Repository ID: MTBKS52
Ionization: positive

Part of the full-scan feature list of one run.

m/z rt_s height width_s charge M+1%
241.886 696 2.3e1 4 - -
145.962 696 1.1e1 3 - -
128.955 696 2.9e1 9 - -
112.960 696 1.1e1 3 - -
153.968 696 7.5e0 3 - -
101.015 697 5.1e0 4 - -
186.973 697 3.4e1 8 - -
143.963 698 3.3e1 14 - -
169.982 698 8.1e0 4 - -
111.980 699 1.6e1 4 - -
256.918 699 5.1e0 4 - -
128.957 699 2.5e1 5 - -
111.523 700 3.9e1 44 - -
102.092 700 1.1e1 6 - -
144.989 700 1.1e1 5 - -
254.902 701 4.1e0 4 - -
113.021 702 1.7e1 6 - -
144.983 702 8.5e0 4 - -
102.128 702 7.1e0 5 - -
139.994 702 4.6e1 6 - -
153.975 702 5.5e0 2 - -
284.913 703 5.5e0 6 - -
167.987 703 5.1e0 5 - -
101.968 703 5.1e0 6 - -
115.969 704 2.3e1 7 - -
165.991 705 1.8e1 10 - -
304.886 705 5.1e0 7 - -
143.962 705 2.6e1 3 - -
155.010 705 1.4e1 5 - -
169.980 705 1.0e1 5 - -
101.509 705 8.1e0 10 - -
141.004 706 1.6e1 4 - -
313.909 706 8.1e0 4 - -
108.967 707 6.1e0 3 - -
125.966 708 8.1e0 4 - -
115.965 708 2.2e1 9 - -
113.017 708 1.9e1 13 - -
101.077 708 1.3e1 4 - -
224.996 709 4.1e0 3 - -
109.018 709 4.1e0 5 - -
101.512 710 7.1e0 8 - -
144.971 710 9.4e0 5 - -
124.959 711 6.1e0 4 - -
114.978 711 5.1e0 3 - -
126.963 711 5.1e0 5 - -
186.961 711 3.1e1 3 - -
128.959 712 2.2e1 7 - -
130.968 712 1.7e1 6 - -
101.505 712 5.1e0 6 - -
139.992 712 4.4e1 5 - -
201.009 713 1.9e1 5 - -
117.962 713 1.0e1 7 - -
159.966 713 8.1e0 5 - -
127.969 713 5.1e0 4 - -
184.988 714 4.2e1 4 - -
241.893 714 2.5e1 5 - -
185.990 714 1.5e1 5 - -
109.521 714 6.2e0 4 - -
156.988 715 1.3e1 4 - -
101.073 715 1.3e1 6 - -
169.986 715 9.1e0 6 - -
114.968 715 7.1e0 4 - -
142.997 716 1.2e1 6 - -
380.334 716 8.1e0 6 - -
445.312 717 1.4e1 4 - -
322.292 717 8.1e0 4 - -
115.970 717 2.5e1 4 - -
153.130 717 4.1e0 3 - -
113.018 718 2.2e1 20 - -
440.368 718 1.7e1 3 - -
224.988 718 6.1e0 4 - -
140.997 718 2.9e1 15 - -
165.994 718 1.7e1 5 - -
128.955 719 2.2e1 10 - -
201.006 719 1.9e1 4 - -
236.942 719 5.1e0 5 - -
151.955 719 4.1e0 5 - -
379.306 719 1.6e1 8 - -
138.983 719 1.0e1 3 - -
125.970 719 8.1e0 7 - -
130.968 720 1.4e1 5 - -
256.922 720 9.1e0 3 - -
114.019 720 5.1e0 7 - -
110.526 720 5.1e0 5 - -
410.346 720 1.3e1 4 - -
498.387 720 6.7e0 3 - -
201.013 721 1.8e1 4 - -
158.967 722 3.3e1 4 - -
115.967 722 2.1e1 4 - -
241.892 722 2.3e1 5 - -
102.089 722 9.3e0 4 - -
101.508 722 6.1e0 3 - -
158.013 722 4.1e0 3 - -
110.975 723 7.1e0 2 - -
349.306 723 7.1e0 5 - -
223.992 724 2.4e1 13 - -
102.095 724 1.5e1 14 - -
143.965 725 3.8e1 3 - -
335.286 725 1.8e1 4 - -
415.305 725 8.1e0 5 - -
101.012 725 6.1e0 3 - -
100.511 726 4.6e1 33 - -
158.962 726 2.8e1 10 - -
165.993 726 1.9e1 4 - -
101.511 726 1.1e1 10 - -
277.188 727 2.7e1 5 - -
163.997 727 1.1e1 5 - -
113.522 727 7.1e0 3 - -
371.291 727 1.0e1 5 - -
126.970 727 8.1e0 5 - -
128.952 728 2.1e1 5 - -
241.887 728 2.1e1 4 - -
130.969 729 1.1e1 4 - -
101.018 729 5.1e0 7 - -
153.946 729 5.1e0 5 - -
125.963 730 9.1e0 5 - -
169.982 730 8.2e0 5 - -
108.965 730 5.1e0 5 - -
182.973 731 4.7e1 7 - -
184.988 731 4.7e1 17 - -
109.517 731 4.1e0 4 - -
113.020 731 1.7e1 4 - -
113.970 732 4.8e1 5 - -
110.021 733 4.5e1 84 - -
145.956 733 1.8e1 9 - -
101.071 733 1.4e1 2 - -
138.978 733 1.1e1 6 - -
303.893 733 1.1e1 5 - -
124.958 733 6.4e0 8 - -
163.999 733 5.1e0 3 - -
158.961 734 3.5e1 5 - -
223.996 734 2.3e1 4 - -
128.954 734 2.0e1 7 - -
154.968 734 1.7e1 6 - -
178.994 734 9.1e0 9 - -
140.994 734 2.8e1 4 - -
154.995 734 2.3e1 4 - -
156.995 734 1.1e1 7 - -
102.036 735 6.8e0 3 - -
201.011 736 1.4e1 10 - -
101.075 736 1.2e1 6 - -
112.967 736 9.1e0 4 - -
110.523 736 7.1e0 5 - -
166.957 736 5.1e0 5 - -
108.960 736 5.1e0 4 - -
113.017 737 2.5e1 10 - -
102.092 737 1.6e1 11 - -
117.963 737 1.2e1 8 - -
124.962 737 9.1e0 5 - -
114.021 737 6.1e0 5 - -
115.968 738 2.8e1 19 - -
223.993 738 2.0e1 5 - -
110.523 738 7.1e0 5 - -
107.073 738 5.1e0 3 - -
110.019 738 2.9e1 4 - -
158.001 739 9.1e0 4 - -
109.524 739 8.1e0 5 - -
155.973 740 6.1e0 5 - -
223.988 740 1.9e1 4 - -
125.967 741 1.4e1 6 - -
126.965 741 9.0e0 5 - -
140.959 741 1.9e1 10 - -
144.985 741 1.5e1 10 - -
165.990 742 2.5e1 5 - -
158.967 742 2.3e1 6 - -
102.035 742 5.1e0 3 - -
243.892 742 2.3e1 5 - -
138.981 742 1.0e1 6 - -
137.970 743 1.4e1 5 - -
169.992 743 5.1e0 5 - -
113.968 743 4.3e1 50 - -
128.955 743 1.6e1 7 - -
101.009 743 5.1e0 3 - -
117.958 744 1.0e1 5 - -
159.966 744 6.1e0 6 - -
149.023 744 5.1e0 2 - -
138.987 745 1.2e1 4 - -
146.983 745 7.1e0 3 - -
161.972 745 5.1e0 5 - -
101.071 746 1.3e1 7 - -
101.014 746 8.1e0 2 - -
141.000 746 2.3e1 5 - -
110.521 746 5.0e0 6 - -
143.963 747 3.9e1 5 - -
101.506 747 7.1e0 3 - -
130.011 747 4.4e0 3 - -
241.888 747 2.3e1 4 - -
149.025 748 1.6e1 3 - -
109.020 748 4.1e0 5 - -
117.966 749 9.1e0 3 - -
142.959 749 6.1e0 5 - -
182.971 749 4.4e1 8 - -
113.019 750 2.5e1 3 - -
101.011 751 8.1e0 11 - -
291.900 751 5.1e0 6 - -
156.994 751 8.1e0 3 - -
394.322 751 4.1e0 3 - -
115.969 752 2.7e1 15 - -
279.162 752 1.1e1 4 - -
112.520 752 2.7e1 52 - -
223.992 753 2.4e1 6 - -
140.959 753 1.5e1 4 - -
100.014 753 1.4e1 10 - -
163.996 753 8.1e0 4 - -
145.960 753 2.1e1 5 - -
165.987 753 1.9e1 5 - -
196.000 753 1.1e1 2 - -
150.032 753 5.1e0 4 - -
102.131 753 4.6e0 6 - -
143.961 754 3.9e1 7 - -
143.000 754 1.5e1 5 - -
107.073 754 5.1e0 5 - -
102.127 755 9.1e0 5 - -
100.957 755 5.1e0 6 - -
144.984 756 1.2e1 5 - -
340.365 756 9.1e0 4 - -
109.519 756 6.1e0 10 - -
101.071 757 1.0e1 6 - -
391.285 757 5.1e0 3 - -
102.092 757 1.1e1 9 - -
241.893 758 2.3e1 4 - -
111.982 758 1.3e1 6 - -
108.965 758 7.1e0 7 - -
224.984 758 5.1e0 5 - -
165.990 759 2.5e1 8 - -
245.891 759 8.8e0 7 - -
110.522 759 5.0e0 5 - -
111.523 759 3.9e1 30 - -
284.910 759 1.1e1 5 - -
158.966 760 2.1e1 4 - -
128.954 760 1.8e1 5 - -
114.015 760 8.1e0 4 - -
142.995 761 1.2e1 3 - -
337.279 761 6.1e0 7 - -
140.999 761 3.1e1 5 - -
154.969 762 2.9e1 5 - -
145.958 762 2.7e1 11 - -
110.522 762 7.1e0 5 - -
149.029 763 1.8e1 5 - -
156.993 763 9.2e0 5 - -
429.313 763 7.1e0 5 - -
244.899 763 4.1e0 3 - -
153.964 764 1.2e1 3 - -
108.966 764 1.0e1 3 - -
108.023 764 6.8e0 8 - -
340.353 764 8.1e0 4 - -
143.966 765 3.7e1 9 - -
117.961 765 1.5e1 5 - -
166.999 765 5.1e0 5 - -
140.960 766 2.1e1 7 - -
102.131 766 1.2e1 4 - -
102.511 766 5.1e0 3 - -
101.074 766 1.9e1 12 - -
178.994 766 1.3e1 7 - -
158.968 767 2.2e1 5 - -
159.965 767 5.6e0 3 - -
195.992 767 9.1e0 7 - -
143.962 768 4.3e1 11 - -
101.012 768 1.0e1 5 - -
163.995 768 8.1e0 10 - -
166.962 768 6.1e0 6 - -
274.866 768 5.1e0 4 - -
102.089 769 9.7e0 3 - -
185.991 769 9.0e0 5 - -
101.506 769 8.1e0 6 - -
223.993 770 2.7e1 14 - -
101.006 770 7.1e0 5 - -
156.991 770 1.2e1 4 - -
102.506 770 8.0e0 7 - -
109.020 771 4.1e0 7 - -
112.519 771 2.8e1 13 - -
102.094 771 1.0e1 4 - -
155.979 772 1.1e1 4 - -
182.974 772 4.1e1 3 - -
186.983 772 3.3e1 10 - -
141.991 772 2.7e1 4 - -
196.004 772 6.1e0 3 - -
165.986 773 2.3e1 6 - -
108.962 773 6.1e0 3 - -
115.967 773 2.7e1 14 - -
284.919 773 1.3e1 6 - -
110.520 773 6.1e0 6 - -
144.988 774 1.4e1 6 - -
201.012 774 1.6e1 4 - -
101.072 774 1.5e1 3 - -
109.519 775 5.1e0 6 - -
102.034 775 4.3e0 6 - -
130.974 775 9.1e0 6 - -
245.888 776 1.4e1 6 - -
178.991 776 1.3e1 8 - -
145.959 777 2.5e1 7 - -
117.963 777 1.7e1 20 - -
108.029 777 6.7e0 4 - -
137.967 778 1.5e1 5 - -
124.957 778 5.1e0 3 - -
223.992 778 2.6e1 10 - -
142.991 778 2.1e1 9 - -
243.891 779 2.9e1 8 - -
128.951 779 1.4e1 3 - -
114.966 780 7.1e0 4 - -
287.911 780 7.1e0 4 - -
101.510 781 1.3e1 17 - -
124.962 781 8.1e0 3 - -
244.886 781 5.1e0 4 - -
116.975 781 4.7e0 7 - -
155.976 781 7.1e0 3 - -
161.974 783 5.1e0 5 - -
156.996 784 1.6e1 6 - -
108.022 784 5.1e0 10 - -
165.990 784 2.3e1 8 - -
284.913 784 1.6e1 6 - -
100.961 784 5.1e0 11 - -
185.989 785 1.4e1 9 - -
101.074 786 1.9e1 7 - -
110.981 786 7.8e0 9 - -
291.891 786 7.1e0 3 - -
109.520 786 6.1e0 5 - -
205.199 786 4.1e0 4 - -
145.960 787 2.4e1 7 - -
155.969 787 9.7e0 6 - -
163.991 787 5.1e0 2 - -
145.955 787 2.1e1 8 - -
100.014 788 1.9e1 4 - -
163.991 788 5.1e0 2 - -
130.971 788 8.1e0 6 - -
108.520 788 5.1e0 5 - -
113.967 789 3.0e1 20 - -
158.966 789 2.0e1 4 - -
140.998 789 3.8e1 19 - -
109.975 789 4.1e0 6 - -
154.971 790 2.3e1 12 - -
142.963 790 8.1e0 4 - -
157.994 790 6.1e0 4 - -
354.924 790 9.1e0 4 - -
241.892 791 3.0e1 8 - -
114.015 791 1.0e1 8 - -
146.986 791 1.0e1 4 - -
116.977 791 5.1e0 6 - -
115.969 791 2.8e1 13 - -
161.980 791 5.1e0 5 - -
109.525 791 5.1e0 4 - -
126.979 792 7.1e0 8 - -
157.084 792 4.4e0 4 - -
113.018 793 3.6e1 19 - -
178.998 793 1.4e1 6 - -
112.519 794 3.1e1 10 - -
142.991 794 1.8e1 5 - -
149.028 794 1.2e1 7 - -
125.973 794 1.4e1 6 - -
144.987 795 1.6e1 5 - -
110.516 795 5.1e0 8 - -
165.990 796 2.3e1 11 - -
124.954 796 7.5e0 3 - -
291.892 796 5.1e0 5 - -
100.015 796 1.8e1 4 - -
639.164 796 9.1e0 4 - -
130.967 796 6.1e0 5 - -
128.959 797 1.6e1 3 - -
111.982 797 1.2e1 4 - -
109.019 797 5.1e0 6 - -
186.978 797 2.8e1 6 - -
196.001 798 8.8e0 3 - -
242.895 798 5.1e0 4 - -
101.011 799 1.4e1 3 - -
354.939 799 6.1e0 4 - -
145.959 799 2.1e1 8 - -
183.963 799 9.3e0 4 - -
195.997 800 1.3e1 4 - -
125.971 801 1.0e1 8 - -
102.094 801 9.7e0 6 - -
223.994 801 3.5e1 16 - -
102.032 801 5.1e0 5 - -
155.002 802 1.6e1 5 - -
102.131 802 9.5e0 9 - -
149.023 802 8.1e0 7 - -
159.983 802 6.9e0 3 - -
243.888 802 3.9e1 12 - -
110.020 803 3.2e1 47 - -
147.958 803 6.7e0 4 - -
155.967 803 6.1e0 5 - -
163.993 803 5.1e0 4 - -
311.255 803 1.0e1 5 - -
103.959 803 6.1e0 3 - -
284.916 804 1.4e1 3 - -
158.963 804 1.8e1 4 - -
161.975 804 5.1e0 4 - -
144.981 805 1.1e1 7 - -
183.968 806 8.1e0 4 - -
113.516 806 7.1e0 4 - -
159.966 806 5.1e0 5 - -
186.985 806 3.8e1 5 - -
101.074 806 1.8e1 19 - -
140.960 806 1.6e1 8 - -
101.506 806 8.1e0 6 - -
115.968 807 3.0e1 26 - -
195.996 807 1.0e1 4 - -
101.015 807 9.1e0 3 - -
110.522 807 6.1e0 3 - -
156.988 807 1.4e1 5 - -
282.915 807 8.1e0 8 - -
